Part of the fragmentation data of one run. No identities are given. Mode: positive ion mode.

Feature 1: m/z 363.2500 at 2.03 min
99.108 45
149.115 26
191.168 5
235.220 5
247.237 100
265.194 26
291.115 7
303.212 12
305.321 11
307.378 6
322.088 6
327.330 8
345.158 73
346.345 21

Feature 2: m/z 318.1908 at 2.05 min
157.190 14
203.188 16
205.142 10
215.996 8
219.190 8
255.220 30
258.121 8
259.103 7
273.310 23
274.038 6
276.244 10
283.309 8
300.370 22
301.286 100

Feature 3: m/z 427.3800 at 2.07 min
111.015 8
129.097 17
269.279 100
270.140 6
287.311 23
297.305 8
367.049 6
381.945 4
383.218 4
408.760 4
409.477 13
410.368 7

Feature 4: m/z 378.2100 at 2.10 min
183.151 98
324.383 100

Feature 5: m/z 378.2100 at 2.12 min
157.182 8
276.307 9
295.929 8
297.172 8
315.315 31
318.224 9
319.243 19
321.216 8
333.338 26
337.080 26
342.079 12
343.161 13
360.247 100
361.247 44

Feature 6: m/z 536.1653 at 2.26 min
149.045 48
167.056 18
221.084 11
223.064 10
225.043 3
239.095 7
281.051 54
299.062 100
341.018 6
344.976 22
359.029 16
415.037 45
503.108 3

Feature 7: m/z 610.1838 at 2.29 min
149.045 15
167.055 7
221.084 24
239.095 17
281.051 11
285.010 28
299.062 21
344.976 5
355.070 100
400.985 9
415.036 9
418.996 8

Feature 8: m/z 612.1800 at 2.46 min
149.045 19
221.084 28
239.095 13
281.051 12
285.010 27
286.010 10
287.007 18
299.062 16
301.059 15
355.070 55
356.070 37
357.068 100
402.982 11
417.035 14

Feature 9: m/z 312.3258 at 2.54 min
109.116 4
127.123 4
202.222 7
215.083 11
222.187 5
231.920 14
236.936 11
242.062 8
250.181 10
253.320 9
265.048 4
266.310 9
295.280 100
296.045 6

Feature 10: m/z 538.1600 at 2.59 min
149.045 80
151.042 22
167.056 29
281.051 49
282.051 22
283.048 50
299.062 84
300.062 42
301.059 100
344.976 15
346.974 27
361.026 20
416.035 12
417.035 78

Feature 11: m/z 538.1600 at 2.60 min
281.070 6
282.201 5
283.096 12
505.239 35
520.369 9
521.268 100

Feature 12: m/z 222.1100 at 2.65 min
105.976 3
110.940 15
125.090 8
162.098 4
181.175 19
185.777 13
187.152 4
204.158 100
205.060 88

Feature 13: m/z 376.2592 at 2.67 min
199.078 9
255.230 18
293.243 8
295.140 10
299.856 8
302.238 9
313.208 67
316.250 10
331.259 69
332.352 13
341.292 45
344.257 11
358.314 100
359.246 66

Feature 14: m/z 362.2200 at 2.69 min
136.108 22
157.124 8
241.187 9
281.268 12
288.333 10
299.279 70
302.378 14
317.290 62
326.316 10
327.300 20
330.293 10
344.227 100
345.282 63
353.822 18

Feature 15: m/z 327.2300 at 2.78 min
89.070 7
133.085 18
177.194 9
251.158 21
267.329 5
271.205 100
272.148 8
281.331 17
283.247 7
285.331 6
291.340 7
295.304 6
309.282 99
310.343 12

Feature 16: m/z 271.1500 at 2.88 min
141.167 4
153.159 5
167.180 4
169.144 9
195.129 4
197.158 22
211.180 3
215.117 6
217.241 3
225.212 100
234.254 6
235.227 12
252.285 16
253.223 36

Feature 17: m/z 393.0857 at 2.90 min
329.375 4
337.112 100
337.779 10
347.339 7
348.416 4
349.354 6
357.440 5
361.278 6
374.345 17
375.342 45
376.383 24
384.194 14
384.942 6

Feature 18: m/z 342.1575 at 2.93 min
213.066 24
240.196 4
286.269 5
296.360 4
297.331 11
298.352 3
307.299 3
325.322 100

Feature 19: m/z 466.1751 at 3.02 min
409.271 10
410.256 3
420.468 3
421.367 5
447.492 6
449.331 100
457.250 33
457.957 23

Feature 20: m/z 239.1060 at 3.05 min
89.117 33
133.103 100
139.082 8
166.193 3
167.111 4
177.174 33
181.166 5
183.119 4
193.237 17
195.925 6
221.233 98
221.994 9

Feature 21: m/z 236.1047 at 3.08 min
178.210 4
201.251 4
217.226 12
218.243 26
219.191 100

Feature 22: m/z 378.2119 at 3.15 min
97.116 12
99.100 11
111.110 8
115.115 6
123.074 11
157.142 13
248.256 7
315.280 12
333.329 10
343.326 8
359.391 11
360.363 45
361.305 38
369.438 100

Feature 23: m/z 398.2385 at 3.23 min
101.060 6
141.179 7
160.162 25
216.249 6
315.858 6
325.370 5
329.369 9
353.312 13
362.404 7
363.294 28
366.436 12
380.362 100
381.357 57
390.361 6

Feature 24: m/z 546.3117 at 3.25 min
123.097 22
165.166 9
171.182 100
171.924 16
425.481 13
477.352 20
499.522 16
500.488 59
501.456 55
511.540 18
527.612 11
528.482 92
529.408 64
537.328 31

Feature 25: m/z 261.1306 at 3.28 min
123.043 6
146.991 6
169.181 16
170.122 12
181.184 15
198.154 5
213.195 8
218.169 9
225.250 8
229.275 9
231.214 16
243.274 100
244.266 47
247.931 17

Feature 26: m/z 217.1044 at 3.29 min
97.100 12
134.111 10
138.133 100
153.174 9
157.001 18
169.997 3
172.225 31
173.028 23
181.222 13
186.081 25
187.102 35
193.202 4
197.183 7

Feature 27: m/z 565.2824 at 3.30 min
339.162 4
401.270 8
477.491 6
483.264 15
491.419 4
505.400 8
547.492 80
548.493 100
549.437 3

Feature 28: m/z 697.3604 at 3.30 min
533.178 70
614.165 6
615.339 100
616.256 6
637.245 11
679.646 35
680.640 64

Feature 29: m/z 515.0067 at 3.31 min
104.992 36
186.995 100
268.999 54

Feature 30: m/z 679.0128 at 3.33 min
104.992 11
186.995 42
268.998 100

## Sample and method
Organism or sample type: Homo sapiens
Mass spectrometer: LTQ Orbitrap Velos
Preparation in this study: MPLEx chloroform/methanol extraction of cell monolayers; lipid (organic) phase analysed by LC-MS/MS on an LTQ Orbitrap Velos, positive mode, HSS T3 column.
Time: 12 h
Material: primary human airway epithelial cells
Treatment: icMERS-CoV infection
Method: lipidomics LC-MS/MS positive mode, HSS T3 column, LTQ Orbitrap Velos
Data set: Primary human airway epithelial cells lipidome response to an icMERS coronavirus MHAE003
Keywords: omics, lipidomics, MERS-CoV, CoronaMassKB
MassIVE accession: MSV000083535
